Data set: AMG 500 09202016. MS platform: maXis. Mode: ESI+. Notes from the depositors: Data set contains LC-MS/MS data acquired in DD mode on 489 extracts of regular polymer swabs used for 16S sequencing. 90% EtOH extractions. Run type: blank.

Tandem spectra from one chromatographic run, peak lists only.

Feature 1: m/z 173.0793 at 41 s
strong (>30%): 173.077
medium (5-30%): 84.961 89.941 108.913 132.011 142.984 143.996 145.002 148.973 149.942 150.014 150.945 154.964

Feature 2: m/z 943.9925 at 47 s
strong (>30%): 943.997
medium (5-30%): 83.020 342.885 371.282 545.753 631.329 756.787 830.152 866.570 907.248 924.714
weak (<5%): 595.848

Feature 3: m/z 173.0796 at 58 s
strong (>30%): 173.080
medium (5-30%): 84.961 99.003 113.933 130.953 131.923 131.978 133.929 136.933 148.977 149.942 150.013 150.940 153.063 155.017 166.980 167.950 168.022

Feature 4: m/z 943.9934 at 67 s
strong (>30%): 943.990
medium (5-30%): 206.896 420.748 470.360 479.426 490.732 567.862 575.618 577.818 614.431 635.682 640.717 673.696 775.583 899.899 914.941
weak (<5%): 787.417 790.978

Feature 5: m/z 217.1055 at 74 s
strong (>30%): 217.102
medium (5-30%): 86.064 143.003 143.084 149.017 173.080 175.979 211.152
weak (<5%): 169.082

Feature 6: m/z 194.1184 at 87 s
strong (>30%): 194.115
medium (5-30%): 89.064 102.950 106.979 107.044 120.085 135.044 141.161 151.096 162.968 166.946

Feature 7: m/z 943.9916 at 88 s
strong (>30%): 943.990
medium (5-30%): 250.915 301.060 401.264 472.083 534.902 573.907 575.621 735.985 940.985
weak (<5%): 444.050 526.994 542.617 555.207 732.674 739.297 809.335 872.025 938.531

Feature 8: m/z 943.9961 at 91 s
strong (>30%): 943.990
medium (5-30%): 129.053 178.895 217.795 528.848 537.071 555.660 621.128 707.106 752.517 872.654
weak (<5%): 706.012 784.575 843.476 884.924 914.252

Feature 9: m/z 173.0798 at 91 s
strong (>30%): 131.929 173.079
medium (5-30%): 89.938 90.902 102.974 126.968 132.003 137.097 143.998 148.976 149.930 150.014 153.004 155.072 162.010 169.001

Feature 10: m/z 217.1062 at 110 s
strong (>30%): 217.105
medium (5-30%): 97.100 106.136 128.059 133.929 139.148 153.935 154.996 169.948 174.955 175.078 176.089 182.113 187.002 193.954 194.948 195.022
weak (<5%): 162.920

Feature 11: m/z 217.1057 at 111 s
strong (>30%): 217.105
medium (5-30%): 95.089 126.971 151.942 154.944 157.031 174.185 176.978 194.994 195.032 213.124
weak (<5%): 130.976

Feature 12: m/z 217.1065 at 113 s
strong (>30%): 217.107
medium (5-30%): 83.084 131.009 132.972 134.014 136.935 142.966 145.964 151.944 154.998 175.091 184.916

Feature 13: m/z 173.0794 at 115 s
strong (>30%): 149.945 173.079
medium (5-30%): 84.961 95.085 102.967 130.979 131.950 132.001 148.984 149.992 150.015 151.872 151.936 154.948 164.016
weak (<5%): 153.946

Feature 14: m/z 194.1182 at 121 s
strong (>30%): 194.119
medium (5-30%): 107.047 116.960 135.040 168.919 188.922

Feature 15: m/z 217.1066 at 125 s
strong (>30%): 217.105
medium (5-30%): 111.080 119.082 172.956 193.132 208.043 212.957

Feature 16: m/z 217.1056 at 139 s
strong (>30%): 217.104
medium (5-30%): 83.021 113.965 132.994 151.950 175.053 180.179 198.185

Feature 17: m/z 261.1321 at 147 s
strong (>30%): 254.970 261.129
medium (5-30%): 200.173 202.110 236.881

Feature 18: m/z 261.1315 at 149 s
strong (>30%): 261.131
medium (5-30%): 120.084 131.087 156.982 171.135 185.981 196.913 231.892 235.034 259.150

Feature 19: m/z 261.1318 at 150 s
strong (>30%): 261.130
medium (5-30%): 111.041 161.998 199.146 231.144 234.098 256.140 259.107

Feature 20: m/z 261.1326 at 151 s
strong (>30%): 261.133
medium (5-30%): 84.080 172.081 199.171 218.099 236.945 257.054

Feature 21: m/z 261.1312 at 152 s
strong (>30%): 261.129
medium (5-30%): 80.049 116.990 201.087 228.007

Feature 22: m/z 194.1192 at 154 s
strong (>30%): 194.119
medium (5-30%): 135.041 149.011 171.944

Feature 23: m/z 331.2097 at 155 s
strong (>30%): 331.211
medium (5-30%): 83.085 85.099 141.016 146.998 149.010 159.117 177.171 215.104 255.232 258.091 268.936 273.901 280.962 310.930 329.151 329.197

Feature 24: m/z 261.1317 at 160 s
strong (>30%): 261.130
medium (5-30%): 98.973 156.176 197.075 207.136 257.083 258.824

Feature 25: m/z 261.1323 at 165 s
strong (>30%): 261.130
medium (5-30%): 156.138 185.062 201.015 212.035

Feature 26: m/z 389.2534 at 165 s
strong (>30%): 389.252
medium (5-30%): 129.056 149.132 220.028 236.114 283.297 297.093 315.952 318.004 318.837 387.244
weak (<5%): 339.314 375.110 387.195 387.385

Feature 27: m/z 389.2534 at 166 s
strong (>30%): 389.259
medium (5-30%): 82.946 84.081 101.062 105.035 129.052 164.929 213.960 229.201 248.131 259.074 283.267 299.110 329.880 349.226 355.281 371.271 387.217
weak (<5%): 358.825 359.975 360.087 363.999

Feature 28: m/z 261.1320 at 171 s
strong (>30%): 261.130
medium (5-30%): 259.110
weak (<5%): 243.210

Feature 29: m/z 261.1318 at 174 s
strong (>30%): 261.135
medium (5-30%): 102.094 218.108 220.817 233.979

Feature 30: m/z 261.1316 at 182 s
strong (>30%): 261.133
medium (5-30%): 88.078 164.897 170.064 175.050 238.929 259.110
weak (<5%): 144.051

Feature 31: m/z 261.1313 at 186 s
strong (>30%): 261.132
medium (5-30%): 141.960 149.012 165.093 167.921
weak (<5%): 133.837 243.200

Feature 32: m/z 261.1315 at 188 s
strong (>30%): 261.131
medium (5-30%): 161.980 228.137 236.886

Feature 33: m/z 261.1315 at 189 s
strong (>30%): 261.133
medium (5-30%): 112.991 124.076 178.998 216.992 237.946 259.113 259.253

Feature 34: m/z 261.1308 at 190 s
strong (>30%): 261.134
medium (5-30%): 194.115 195.965 200.123 212.107
weak (<5%): 198.187 243.872 254.949 259.122

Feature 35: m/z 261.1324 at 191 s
strong (>30%): 261.131
medium (5-30%): 202.180 214.928
weak (<5%): 236.879

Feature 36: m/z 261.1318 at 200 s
strong (>30%): 261.132
medium (5-30%): 139.076 188.932 236.883
weak (<5%): 259.300

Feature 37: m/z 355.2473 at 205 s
strong (>30%): 355.249
medium (5-30%): 127.148 143.088 171.000 218.863 314.873 333.153 353.234 353.299

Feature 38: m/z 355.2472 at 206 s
strong (>30%): 355.249
medium (5-30%): 80.948 123.120 140.045 193.144 230.140 231.934 277.128 307.798 313.193 353.150 353.230 353.267

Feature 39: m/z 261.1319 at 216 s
strong (>30%): 261.132
medium (5-30%): 91.054 95.086 212.997

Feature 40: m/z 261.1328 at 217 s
strong (>30%): 112.029 131.962 165.019 198.185 203.885 221.070 238.884 244.169 249.903 250.897
